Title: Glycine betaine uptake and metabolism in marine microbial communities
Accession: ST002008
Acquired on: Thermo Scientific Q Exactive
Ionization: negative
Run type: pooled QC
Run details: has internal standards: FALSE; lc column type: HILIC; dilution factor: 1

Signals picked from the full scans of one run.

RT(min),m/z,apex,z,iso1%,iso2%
17.65,134.9809,1.3e5,-,-,-
17.66,190.9742,1.5e5,-,-,-
17.68,163.0616,8.1e5,-,-,-
17.68,148.0506,6.6e5,-,-,-
17.68,134.0349,6.1e5,-,-,-
17.68,122.0348,5.8e5,-,-,-
17.68,186.0778,4.6e5,-,-,-
17.68,123.0552,4.2e5,-,-,-
17.68,108.0191,4.2e5,-,-,-
17.68,138.0662,4.1e5,-,-,-
17.68,202.0729,3.0e5,-,-,-
17.68,172.0620,2.6e5,-,-,-
17.68,160.0507,2.3e5,-,-,-
17.68,190.0728,2.2e5,-,-,-
17.68,116.0243,2.2e5,-,-,-
17.68,152.0456,2.1e5,-,-,-
17.68,144.0556,2.1e5,-,-,-
17.68,111.0188,2.1e5,-,-,-
17.68,173.0460,2.1e5,-,-,-
17.68,146.0714,2.0e5,-,-,-
17.68,166.0613,1.8e5,-,-,-
17.68,187.0617,1.8e5,-,-,-
17.68,173.0823,1.7e5,-,-,-
17.68,96.0079,1.7e5,-,-,-
17.68,201.0776,1.5e5,-,-,-
17.68,135.0553,1.4e5,-,-,-
17.68,185.0822,1.2e5,-,-,-
17.68,191.0932,1.1e5,-,-,-
17.71,105.0446,6.4e5,-,-,-
17.71,131.0353,6.3e5,-,-,-
17.71,118.0399,5.3e5,-,-,-
17.71,162.0663,3.9e5,-,-,-
17.71,90.0085,3.1e5,-,-,-
17.71,149.0458,3.1e5,-,-,-
17.71,198.0779,2.5e5,-,-,-
17.71,89.0133,1.4e5,-,-,-
17.71,166.0535,1.1e5,-,-,-
17.73,61.0044,2.5e5,-,-,-
17.73,213.0729,1.6e5,-,-,-
17.73,214.9332,1.5e5,-,-,-
17.73,286.8887,1.4e5,-,-,-
17.74,82.0286,9.4e5,-,-,-
17.74,92.0241,8.5e5,-,-,-
17.74,66.0085,8.3e5,-,-,-
17.74,65.9972,4.8e5,-,-,-
17.74,107.0239,4.5e5,-,-,-
17.74,81.0445,4.2e5,-,-,-
17.74,69.0081,3.4e5,-,-,-
17.76,89.0231,1.2e5,-,-,-
17.76,80.0105,1.2e5,-,-,-
17.77,101.0232,8.8e4,-,-,-
17.79,60.8696,7.4e5,-,-,-
17.79,60.9566,3.4e5,-,-,-
17.79,205.1592,1.9e5,-,-,-
17.80,61.0088,1.6e5,-,-,-
17.82,253.9024,1.9e5,-,-,-
17.84,101.0344,1.4e5,-,-,-
17.84,304.9204,9.1e4,-,-,-
17.85,148.0506,7.7e5,-,-,-
17.85,61.0173,5.7e5,-,-,-
17.85,123.0188,1.2e5,-,-,-
17.85,244.9033,1.0e5,-,-,-
17.87,61.0165,9.6e5,-,-,-
17.88,157.0510,6.1e5,-,-,-
17.88,130.0399,5.6e5,-,-,-
17.88,171.0667,5.0e5,-,-,-
17.88,202.0728,2.7e5,-,-,-
17.88,89.0132,1.7e5,-,-,-
17.88,173.0823,1.6e5,-,-,-
17.88,108.0555,1.4e5,-,-,-
17.88,205.0725,1.2e5,-,-,-
17.88,164.0820,8.7e4,-,-,-
17.90,315.8837,1.4e5,-,-,-
17.90,306.8840,9.1e4,-,-,-
17.91,146.0714,2.2e5,-,-,-
17.91,160.0507,1.9e5,-,-,-
17.91,119.0239,1.7e5,-,-,-
17.93,203.9283,9.8e4,-,-,-
17.95,66.0085,9.4e5,-,-,-
17.95,163.0616,8.8e5,-,-,-
17.95,131.0352,8.1e5,-,-,-
17.95,92.0241,7.6e5,-,-,-
17.95,121.0508,7.0e5,-,-,-
17.95,134.0349,6.9e5,-,-,-
17.95,120.0555,6.3e5,-,-,-
17.95,95.0238,5.4e5,-,-,-
17.95,150.0663,5.4e5,-,-,-
17.95,110.0347,5.3e5,-,-,-
17.95,159.0667,5.2e5,-,-,-
17.95,107.0239,5.1e5,-,-,-
17.95,90.0085,4.6e5,-,-,-
17.95,124.0505,4.2e5,-,-,-
17.95,189.0774,3.8e5,-,-,-
17.95,93.0082,3.1e5,-,-,-
17.95,152.0456,2.5e5,-,-,-
17.95,133.0396,2.3e5,-,-,-
17.95,140.0455,2.2e5,-,-,-
17.95,100.0392,2.0e5,-,-,-
17.95,164.0457,1.9e5,-,-,-
17.95,200.0936,1.4e5,-,-,-
17.95,110.0429,1.4e5,-,-,-
17.96,227.9105,1.3e5,-,-,-
17.98,157.0114,1.3e5,-,-,-
17.99,337.9061,6.2e5,-,-,-
17.99,213.0729,1.5e5,-,-,-
17.99,133.9840,1.0e5,-,-,-
18.02,165.0185,1.3e5,-,-,-
18.06,154.2085,8.1e4,-,-,-
18.07,123.9009,1.7e5,-,-,-
18.09,141.0004,1.5e5,-,-,-
18.12,118.0399,4.6e5,-,-,-
18.13,60.8696,7.9e5,-,-,-
18.13,96.9686,2.1e5,-,-,-
18.13,72.0079,1.6e5,-,-,-
18.15,61.0025,4.4e5,-,-,-
18.15,206.9519,1.4e5,-,-,-
18.15,107.0371,1.2e5,-,-,-
18.17,175.0617,4.2e5,-,-,-
18.17,61.0043,3.9e5,-,-,-
18.17,61.0269,2.7e5,-,-,-
18.17,173.0823,1.7e5,-,-,-
18.17,190.0728,1.7e5,-,-,-
18.17,216.0886,1.4e5,-,-,-
18.17,201.0777,1.2e5,-,-,-
18.18,122.0348,9.7e5,-,-,-
18.18,68.0130,8.7e5,-,-,-
18.18,148.0506,8.5e5,-,-,-
18.18,163.0616,8.1e5,-,-,-
18.18,136.0505,7.7e5,-,-,-
18.18,82.0286,7.6e5,-,-,-
18.18,66.0085,6.6e5,-,-,-
18.18,134.0349,6.2e5,-,-,-
18.18,107.0239,5.6e5,-,-,-
18.18,131.0352,5.5e5,-,-,-
18.18,133.0509,4.8e5,-,-,-
18.18,99.0187,4.6e5,-,-,-
18.18,159.0667,4.6e5,-,-,-
18.18,108.0192,4.5e5,-,-,-
18.18,120.0555,4.5e5,-,-,-
18.18,110.0347,3.9e5,-,-,-
18.18,162.0664,3.9e5,-,-,-
18.18,147.0666,3.7e5,-,-,-
18.18,121.0395,3.3e5,-,-,-
18.18,161.0459,2.8e5,-,-,-
18.18,177.0774,2.6e5,-,-,-
18.18,172.0620,2.6e5,-,-,-
18.18,187.0618,2.5e5,-,-,-
18.18,144.0556,2.4e5,-,-,-
18.18,67.0289,2.4e5,-,-,-
18.18,146.0349,2.4e5,-,-,-
18.18,198.0779,2.4e5,-,-,-
18.18,134.0714,2.2e5,-,-,-
18.18,116.0243,2.1e5,-,-,-
18.18,61.0106,1.9e5,-,-,-
18.18,213.0728,1.6e5,-,-,-
18.18,108.0555,1.5e5,-,-,-
18.18,140.0455,1.3e5,-,-,-
18.18,164.0820,1.3e5,-,-,-
18.18,120.0191,1.2e5,-,-,-
18.18,100.0028,1.2e5,-,-,-
18.18,174.0664,1.0e5,-,-,-
18.20,101.0232,1.5e5,-,-,-
18.20,190.9742,1.2e5,-,-,-
18.21,129.0910,1.3e5,-,-,-
18.23,244.9034,1.4e5,-,-,-
18.24,117.0181,1.2e5,-,-,-
18.26,272.9243,2.0e5,-,-,-
18.26,105.9347,1.5e5,-,-,-
18.26,198.9555,1.3e5,-,-,-
18.26,123.9009,1.2e5,-,-,-
18.28,112.9845,9.1e4,-,-,-
18.28,166.0535,8.7e4,-,-,-
18.31,253.9024,1.3e5,-,-,-
18.32,60.9832,6.5e5,-,-,-
18.34,76.9687,1.2e5,-,-,-
18.34,133.9839,1.2e5,-,-,-
18.36,60.8696,7.4e5,-,-,-
18.36,172.0620,1.5e5,-,-,-
18.37,61.0173,6.6e5,-,-,-
18.37,61.0270,2.7e5,-,-,-
18.37,90.0085,2.1e5,-,-,-
18.37,162.0664,1.4e5,-,-,-
18.39,60.9744,1.3e5,-,-,-
18.42,198.0779,1.5e5,-,-,-
18.42,110.0429,1.3e5,-,-,-
18.43,61.0165,9.2e5,-,-,-
18.43,172.9760,2.6e5,-,-,-
18.43,286.8891,1.4e5,-,-,-
18.48,214.9332,1.3e5,-,-,-
18.50,256.9109,1.8e5,-,-,-
18.50,339.9042,1.5e5,-,-,-
18.51,265.9101,2.5e5,-,-,-
18.53,66.0085,6.6e5,-,-,-
18.53,90.0085,4.2e5,-,-,-
18.58,94.0286,1.3e5,-,-,-
18.59,61.0364,1.5e5,-,-,-
18.59,101.0344,1.4e5,-,-,-
18.59,89.0231,9.5e4,-,-,-
18.62,101.0232,1.5e5,-,-,-
18.62,134.9808,1.2e5,-,-,-
